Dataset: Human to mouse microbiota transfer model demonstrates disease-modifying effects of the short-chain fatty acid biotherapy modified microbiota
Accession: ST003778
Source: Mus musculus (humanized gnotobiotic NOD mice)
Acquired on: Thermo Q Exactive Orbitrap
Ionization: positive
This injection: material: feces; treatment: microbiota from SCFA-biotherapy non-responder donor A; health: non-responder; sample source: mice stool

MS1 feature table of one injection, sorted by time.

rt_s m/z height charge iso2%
465 149.0715 1.3e6 - -
465 331.1505 1.2e6 - -
465 424.1620 1.0e6 - -
466 298.1276 3.5e6 - -
466 98.0602 3.0e6 - -
466 262.0940 2.3e6 - -
466 642.8700 2.2e6 - -
466 293.1132 1.5e6 - -
466 345.1132 1.4e6 - -
466 355.2630 1.4e6 - -
466 195.1136 1.1e6 - -
467 266.1026 4.5e6 - -
467 373.2742 2.6e6 - -
467 251.1029 2.4e6 - -
467 248.1496 2.0e6 - -
467 99.0443 1.6e6 - -
467 301.1401 9.9e5 - -
468 287.0557 4.7e6 - -
468 178.0869 2.6e6 - -
468 214.1193 2.0e6 - -
468 264.1088 1.4e6 - -
468 108.0446 1.3e6 - -
468 339.1074 1.1e6 - -
468 508.2811 1.1e6 - -
468 282.1461 1.0e6 - -
469 140.0823 3.9e6 - -
469 216.1236 3.3e6 - -
469 348.1204 2.9e6 - -
469 290.1027 2.2e6 - -
469 320.1131 1.9e6 - -
469 195.0659 1.3e6 - -
469 365.1403 1.3e6 - -
469 421.2086 1.2e6 - -
469 214.0912 1.1e6 - -
470 235.1194 3.4e6 - -
470 255.0869 2.6e6 - -
470 239.1026 2.3e6 - -
470 547.1465 1.4e6 - -
470 230.1217 1.3e6 - -
470 160.1337 1.1e6 - -
